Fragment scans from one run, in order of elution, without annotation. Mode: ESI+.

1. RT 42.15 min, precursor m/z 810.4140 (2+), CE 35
m/z (Th), int
666.203, 14
680.155, 57
681.064, 10
722.702, 14
736.667, 100
737.512, 16
788.212, 13
802.049, 56
1164.522, 19
1165.528, 14

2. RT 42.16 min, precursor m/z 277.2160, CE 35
m/z (Th), int
93.058, 20
107.067, 26
121.067, 48
135.071, 98
149.127, 100
163.102, 45
221.220, 31
235.147, 27
241.247, 40
259.216, 50

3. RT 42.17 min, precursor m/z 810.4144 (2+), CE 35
m/z (Th), int
680.113, 90
722.647, 26
736.372, 100
737.131, 95
787.816, 15
788.537, 19
802.068, 16
1164.424, 34
1165.480, 18
1221.562, 14

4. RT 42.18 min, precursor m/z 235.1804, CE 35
m/z (Th), int
86.053, 100
87.053, 6
166.103, 2

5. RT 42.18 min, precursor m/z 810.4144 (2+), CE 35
m/z (Th), int
666.184, 16
680.132, 51
681.000, 15
722.750, 14
736.732, 100
737.481, 20
801.750, 27
802.477, 47
1164.462, 14
1165.467, 18

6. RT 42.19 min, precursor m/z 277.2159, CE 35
m/z (Th), int
107.098, 24
121.037, 45
135.081, 95
149.100, 100
163.152, 42
195.104, 22
221.145, 27
235.276, 21
241.218, 39
259.221, 48

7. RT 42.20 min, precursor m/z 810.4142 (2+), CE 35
m/z (Th), int
666.081, 13
679.774, 25
680.614, 31
722.646, 11
736.571, 100
737.564, 16
788.058, 17
801.765, 13
1164.495, 18
1165.534, 12

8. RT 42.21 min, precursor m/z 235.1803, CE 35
m/z (Th), int
86.016, 100
87.051, 6

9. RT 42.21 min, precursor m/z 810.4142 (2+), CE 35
m/z (Th), int
666.227, 15
680.114, 55
681.067, 11
722.996, 8
736.683, 100
737.537, 18
788.195, 15
802.061, 58
1164.502, 17
1165.519, 17

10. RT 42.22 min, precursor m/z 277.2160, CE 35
m/z (Th), int
106.978, 29
121.046, 55
135.112, 100
149.103, 97
163.112, 51
195.098, 24
221.117, 32
235.206, 25
241.214, 46
259.202, 60

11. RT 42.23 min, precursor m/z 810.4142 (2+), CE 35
m/z (Th), int
680.062, 90
681.017, 16
722.613, 24
736.367, 100
737.036, 94
788.128, 30
801.965, 27
1065.517, 15
1164.487, 33
1165.478, 19

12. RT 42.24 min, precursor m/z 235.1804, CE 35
m/z (Th), int
86.076, 100
87.082, 54
151.163, 4
166.083, 27

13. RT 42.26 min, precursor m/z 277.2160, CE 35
m/z (Th), int
121.043, 47
135.117, 82
145.094, 28
147.114, 29
149.133, 100
163.024, 53
221.098, 26
241.238, 43
258.283, 33
259.186, 49

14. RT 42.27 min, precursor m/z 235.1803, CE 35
m/z (Th), int
86.036, 100
87.087, 50
151.067, 3
166.079, 23

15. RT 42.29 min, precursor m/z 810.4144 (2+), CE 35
m/z (Th), int
666.124, 12
679.837, 31
680.503, 33
736.612, 100
737.570, 19
788.108, 15
801.761, 12
1164.486, 20
1165.473, 11
1221.567, 8

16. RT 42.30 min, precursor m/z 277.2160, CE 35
m/z (Th), int
121.089, 48
135.159, 94
145.152, 26
147.121, 28
149.154, 100
159.164, 26
163.142, 43
241.213, 36
258.215, 39
259.228, 54

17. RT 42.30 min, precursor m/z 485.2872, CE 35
m/z (Th), int
313.236, 100
331.077, 4
365.209, 5
427.173, 4
439.305, 6
443.377, 13
449.374, 43
466.678, 93
467.358, 28
468.116, 6

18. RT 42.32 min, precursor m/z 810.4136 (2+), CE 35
m/z (Th), int
666.499, 9
680.076, 51
681.062, 11
722.450, 10
736.615, 100
737.575, 15
788.077, 15
801.883, 12
1164.497, 20
1165.519, 12

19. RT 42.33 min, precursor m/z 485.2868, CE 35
m/z (Th), int
313.212, 100
449.258, 29
465.527, 4
466.400, 15
467.014, 76

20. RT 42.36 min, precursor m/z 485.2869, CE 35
m/z (Th), int
313.287, 100
449.167, 29
465.513, 3
466.176, 9
466.939, 86

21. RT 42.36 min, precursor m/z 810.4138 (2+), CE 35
m/z (Th), int
680.076, 47
681.129, 10
722.605, 13
736.590, 100
737.561, 17
787.855, 9
788.626, 9
801.826, 13
1164.455, 19
1165.448, 11

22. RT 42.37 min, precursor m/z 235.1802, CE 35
m/z (Th), int
86.067, 100
87.076, 53
151.079, 3
166.061, 26

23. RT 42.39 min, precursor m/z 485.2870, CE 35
m/z (Th), int
313.235, 100
449.351, 35
465.284, 2
466.118, 9
466.957, 89

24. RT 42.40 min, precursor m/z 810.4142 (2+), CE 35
m/z (Th), int
666.030, 13
679.780, 26
680.426, 24
681.086, 9
722.640, 12
736.602, 100
737.614, 15
801.747, 13
1164.477, 21
1165.570, 10

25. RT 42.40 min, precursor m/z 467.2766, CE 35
m/z (Th), int
313.369, 19
449.275, 100

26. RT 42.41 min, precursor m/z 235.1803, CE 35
m/z (Th), int
86.080, 100
87.082, 53
151.134, 3
166.104, 26

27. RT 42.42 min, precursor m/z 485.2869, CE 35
m/z (Th), int
313.293, 100
449.248, 30
466.223, 14
466.988, 77

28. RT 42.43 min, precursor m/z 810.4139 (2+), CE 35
m/z (Th), int
666.139, 13
679.867, 30
680.632, 30
736.580, 100
737.604, 17
787.829, 10
788.653, 10
802.024, 10
1164.484, 19
1165.486, 12

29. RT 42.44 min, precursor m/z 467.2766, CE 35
m/z (Th), int
313.264, 6
449.237, 100

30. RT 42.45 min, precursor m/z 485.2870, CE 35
m/z (Th), int
313.267, 100
449.239, 30
466.197, 15
467.020, 79

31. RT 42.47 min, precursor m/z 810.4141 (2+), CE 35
m/z (Th), int
666.641, 9
679.877, 30
680.568, 26
723.192, 10
736.624, 100
737.580, 15
788.118, 16
801.765, 11
1164.486, 16
1165.497, 9

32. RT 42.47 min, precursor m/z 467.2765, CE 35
m/z (Th), int
313.276, 20
449.230, 100

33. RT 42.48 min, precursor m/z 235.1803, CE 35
m/z (Th), int
86.091, 100
87.051, 58
151.133, 2
166.094, 22

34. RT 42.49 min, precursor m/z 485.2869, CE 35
m/z (Th), int
313.241, 100
449.325, 31
466.227, 14
466.970, 75

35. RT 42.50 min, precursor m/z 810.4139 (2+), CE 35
m/z (Th), int
680.098, 48
681.057, 10
722.647, 12
736.627, 100
737.561, 17
788.070, 15
801.808, 10
1164.471, 18
1165.525, 11
1221.546, 7

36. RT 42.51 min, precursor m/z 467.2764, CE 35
m/z (Th), int
313.310, 20
449.260, 100

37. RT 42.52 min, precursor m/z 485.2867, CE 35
m/z (Th), int
313.305, 100
449.197, 28
465.954, 5
466.953, 79

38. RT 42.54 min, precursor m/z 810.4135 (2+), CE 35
m/z (Th), int
666.048, 23
680.069, 92
681.095, 20
723.059, 17
736.406, 100
737.019, 99
787.793, 16
801.827, 26
1164.551, 37
1165.528, 20

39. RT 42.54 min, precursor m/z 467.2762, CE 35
m/z (Th), int
313.256, 18
449.253, 100

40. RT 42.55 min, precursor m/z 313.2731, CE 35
m/z (Th), int
97.113, 16
103.122, 11
109.092, 60
111.145, 10
123.136, 36
137.166, 18
151.121, 9
221.225, 10
239.112, 31
257.304, 100

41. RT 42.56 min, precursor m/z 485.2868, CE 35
m/z (Th), int
313.252, 100
449.223, 30
466.883, 88

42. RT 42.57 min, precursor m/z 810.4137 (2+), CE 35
m/z (Th), int
666.122, 13
679.874, 30
680.606, 29
722.662, 11
736.177, 11
736.785, 100
788.145, 14
801.901, 13
1164.433, 18
1165.514, 11

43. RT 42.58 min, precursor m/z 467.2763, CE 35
m/z (Th), int
313.331, 18
449.235, 100

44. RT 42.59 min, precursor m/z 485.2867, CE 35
m/z (Th), int
313.242, 100
449.333, 28
465.940, 9
466.930, 86

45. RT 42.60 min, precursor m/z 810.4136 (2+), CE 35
m/z (Th), int
666.032, 14
679.810, 25
680.412, 22
722.672, 11
736.629, 100
737.548, 16
788.147, 18
801.737, 12
1164.494, 17
1165.547, 10

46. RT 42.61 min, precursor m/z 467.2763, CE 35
m/z (Th), int
313.278, 18
449.278, 100

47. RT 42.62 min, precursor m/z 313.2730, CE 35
m/z (Th), int
95.061, 47
97.096, 19
109.066, 48
111.137, 12
123.124, 35
137.094, 18
165.147, 13
221.233, 9
239.200, 36
257.234, 100

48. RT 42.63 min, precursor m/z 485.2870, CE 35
m/z (Th), int
313.300, 100
449.234, 31
466.391, 23
467.053, 62

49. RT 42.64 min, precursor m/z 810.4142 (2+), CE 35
m/z (Th), int
665.939, 9
680.068, 50
681.052, 11
723.193, 8
736.634, 100
737.585, 17
788.092, 15
801.790, 12
1164.555, 18
1165.506, 12

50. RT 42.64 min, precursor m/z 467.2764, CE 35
m/z (Th), int
313.373, 19
449.241, 100

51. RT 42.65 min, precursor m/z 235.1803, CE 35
m/z (Th), int
86.085, 100
87.073, 53
151.185, 2
166.170, 22

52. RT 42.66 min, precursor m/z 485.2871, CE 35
m/z (Th), int
313.265, 100
449.254, 30
465.367, 3
466.431, 22
467.041, 77

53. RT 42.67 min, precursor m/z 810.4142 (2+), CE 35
m/z (Th), int
666.066, 21
679.880, 53
680.531, 51
722.664, 20
736.330, 96
737.126, 100
788.096, 28
802.010, 22
1164.439, 33
1165.509, 23

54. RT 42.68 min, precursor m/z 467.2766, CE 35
m/z (Th), int
313.338, 18
449.204, 100

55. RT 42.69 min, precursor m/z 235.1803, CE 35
m/z (Th), int
86.066, 100
87.079, 50
151.036, 2
166.084, 21

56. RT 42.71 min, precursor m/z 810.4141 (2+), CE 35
m/z (Th), int
679.836, 31
680.566, 31
723.097, 9
736.601, 100
737.581, 18
787.816, 10
801.869, 14
1065.446, 9
1164.387, 22
1165.516, 12

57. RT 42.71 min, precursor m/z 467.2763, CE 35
m/z (Th), int
313.335, 19
449.214, 100

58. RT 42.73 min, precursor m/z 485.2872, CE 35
m/z (Th), int
313.281, 100
449.330, 29
466.114, 10
466.975, 78

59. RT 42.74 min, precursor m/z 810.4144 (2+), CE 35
m/z (Th), int
666.065, 14
680.048, 52
681.067, 11
736.606, 100
737.632, 16
788.083, 15
801.768, 15
1164.478, 21
1165.498, 11
1221.466, 9

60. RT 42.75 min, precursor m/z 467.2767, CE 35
m/z (Th), int
313.278, 18
449.225, 100

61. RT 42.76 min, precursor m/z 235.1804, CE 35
m/z (Th), int
86.075, 100
87.093, 46
151.022, 3
166.157, 25

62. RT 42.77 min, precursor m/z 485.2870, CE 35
m/z (Th), int
313.254, 100
443.304, 2
449.268, 28
466.002, 5
466.911, 86

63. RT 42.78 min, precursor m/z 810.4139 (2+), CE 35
m/z (Th), int
666.081, 13
679.800, 26
680.525, 32
722.671, 12
736.562, 100
737.514, 22
788.092, 16
801.724, 13
1164.451, 20
1165.452, 12

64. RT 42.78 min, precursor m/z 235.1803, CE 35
m/z (Th), int
86.072, 100
87.079, 5
166.083, 2

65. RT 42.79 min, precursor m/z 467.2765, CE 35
m/z (Th), int
313.326, 6
449.228, 100

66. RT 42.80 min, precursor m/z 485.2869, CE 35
m/z (Th), int
313.342, 100
331.225, 3
449.301, 31
465.394, 3
466.889, 99

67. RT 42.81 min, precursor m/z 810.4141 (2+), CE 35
m/z (Th), int
666.114, 20
679.792, 41
680.589, 50
722.648, 19
736.336, 100
736.946, 61
737.596, 25
788.083, 23
802.000, 17
1164.455, 30

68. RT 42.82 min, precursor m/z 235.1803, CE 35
m/z (Th), int
86.075, 100
87.053, 6
166.144, 2

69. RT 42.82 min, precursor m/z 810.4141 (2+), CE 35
m/z (Th), int
679.890, 48
680.598, 55
722.682, 20
736.408, 85
737.053, 100
788.571, 21
801.885, 64
802.566, 28
1164.569, 29
1165.554, 23

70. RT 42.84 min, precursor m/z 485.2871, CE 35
m/z (Th), int
313.268, 100
449.284, 28
466.372, 24
467.044, 72

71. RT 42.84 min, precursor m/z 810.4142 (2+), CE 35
m/z (Th), int
666.049, 16
679.814, 32
680.529, 34
722.563, 14
736.573, 100
737.550, 24
787.858, 10
801.913, 19
1164.424, 21
1165.514, 12

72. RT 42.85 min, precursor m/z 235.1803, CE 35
m/z (Th), int
86.039, 100
87.077, 6
166.114, 2

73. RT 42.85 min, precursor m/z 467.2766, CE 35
m/z (Th), int
313.193, 5
449.258, 100

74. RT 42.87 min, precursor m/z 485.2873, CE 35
m/z (Th), int
313.215, 100
331.318, 3
449.272, 27
466.340, 25
467.075, 70

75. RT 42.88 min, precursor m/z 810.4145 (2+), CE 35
m/z (Th), int
666.101, 19
679.854, 43
680.554, 43
722.591, 17
736.299, 80
737.097, 100
788.533, 14
802.052, 17
1164.454, 29
1165.482, 20

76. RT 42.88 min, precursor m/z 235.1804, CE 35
m/z (Th), int
86.050, 100
87.060, 6
166.089, 2

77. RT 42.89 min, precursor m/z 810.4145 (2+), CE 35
m/z (Th), int
666.567, 16
680.148, 87
722.723, 22
736.418, 83
737.079, 100
788.162, 25
801.826, 65
802.538, 36
1164.527, 36
1165.566, 23

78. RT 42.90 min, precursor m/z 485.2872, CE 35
m/z (Th), int
313.247, 100
331.367, 3
449.285, 34
466.106, 8
466.977, 91

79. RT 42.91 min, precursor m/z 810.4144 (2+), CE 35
m/z (Th), int
665.838, 14
680.106, 84
681.071, 17
722.667, 21
736.350, 100
737.109, 92
787.803, 16
801.825, 23
1164.502, 30
1165.516, 15

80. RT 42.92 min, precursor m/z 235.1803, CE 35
m/z (Th), int
86.031, 100
87.078, 7
166.142, 2

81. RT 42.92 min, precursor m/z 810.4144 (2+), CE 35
m/z (Th), int
666.194, 17
680.130, 68
722.695, 17
736.352, 52
737.050, 100
788.559, 16
801.808, 43
802.474, 44
1164.519, 22
1165.518, 21

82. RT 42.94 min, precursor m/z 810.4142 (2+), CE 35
m/z (Th), int
666.092, 12
680.083, 49
681.084, 9
722.626, 14
736.602, 100
737.555, 16
787.844, 10
801.742, 11
1164.487, 18
1165.525, 11

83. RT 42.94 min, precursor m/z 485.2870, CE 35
m/z (Th), int
313.266, 100
331.377, 2
449.286, 28
465.379, 4
466.913, 93

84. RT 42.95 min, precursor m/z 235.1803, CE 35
m/z (Th), int
86.052, 100
87.122, 6
166.137, 2

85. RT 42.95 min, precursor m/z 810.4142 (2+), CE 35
m/z (Th), int
666.133, 13
680.194, 51
681.039, 14
722.923, 17
736.758, 100
737.545, 28
788.267, 16
802.213, 52
1164.550, 13
1165.533, 20

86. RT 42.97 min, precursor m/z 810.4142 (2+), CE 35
m/z (Th), int
666.108, 24
680.093, 79
681.063, 19
736.407, 97
737.103, 100
787.877, 16
788.565, 18
802.050, 19
1164.450, 29
1165.505, 20

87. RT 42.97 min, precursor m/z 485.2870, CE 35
m/z (Th), int
313.259, 100
331.356, 3
449.301, 27
466.373, 24
467.072, 75

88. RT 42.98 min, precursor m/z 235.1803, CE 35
m/z (Th), int
86.072, 100
166.036, 3

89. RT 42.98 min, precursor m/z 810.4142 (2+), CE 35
m/z (Th), int
666.196, 15
680.154, 54
722.698, 12
736.700, 100
737.455, 16
788.291, 12
801.816, 32
802.538, 25
1164.488, 16
1165.524, 15

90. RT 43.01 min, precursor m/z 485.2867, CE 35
m/z (Th), int
313.249, 100
331.337, 2
449.310, 27
465.305, 3
466.221, 12
466.991, 81

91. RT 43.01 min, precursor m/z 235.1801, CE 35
m/z (Th), int
86.035, 100
87.038, 6
166.089, 2

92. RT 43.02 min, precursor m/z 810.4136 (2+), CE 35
m/z (Th), int
666.188, 17
679.881, 27
680.559, 44
722.756, 16
736.377, 28
737.081, 100
788.443, 16
802.253, 48
1164.454, 13
1165.491, 20

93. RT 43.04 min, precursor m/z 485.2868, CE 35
m/z (Th), int
313.328, 100
331.391, 6
443.233, 4
449.325, 25
466.406, 23
467.040, 71

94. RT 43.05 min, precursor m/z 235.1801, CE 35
m/z (Th), int
86.010, 100
87.103, 7
166.126, 2

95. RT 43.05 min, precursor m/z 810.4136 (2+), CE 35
m/z (Th), int
666.239, 14
679.952, 28
680.578, 37
722.822, 15
736.715, 100
737.448, 28
788.263, 12
802.157, 56
1164.463, 12
1165.533, 20

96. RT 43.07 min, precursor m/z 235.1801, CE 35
m/z (Th), int
86.060, 100
87.109, 6
166.189, 2

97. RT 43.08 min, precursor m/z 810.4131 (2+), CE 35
m/z (Th), int
666.107, 13
679.743, 29
680.542, 34
722.631, 12
736.590, 100
737.541, 25
788.122, 19
801.792, 27
1164.491, 19
1165.518, 12

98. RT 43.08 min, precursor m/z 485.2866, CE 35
m/z (Th), int
179.177, 9
303.369, 8
313.279, 100
331.395, 9
365.383, 14
395.088, 9
429.163, 13
443.321, 11
449.319, 33
466.948, 84

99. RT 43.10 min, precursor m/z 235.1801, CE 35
m/z (Th), int
86.023, 100
87.083, 7

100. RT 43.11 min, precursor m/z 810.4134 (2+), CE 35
m/z (Th), int
666.083, 20
679.858, 52
680.544, 44
736.372, 99
737.120, 100
787.857, 14
788.671, 19
801.811, 45
1164.465, 31
1165.527, 20

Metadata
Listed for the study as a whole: Jatropha curcas, blank sample
Instrument: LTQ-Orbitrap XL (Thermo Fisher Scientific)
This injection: organism: Jatropha curcas; tissue: fruit; dev stage: stage 2; isolate: KDRI2022_SE15_JC0002
Project: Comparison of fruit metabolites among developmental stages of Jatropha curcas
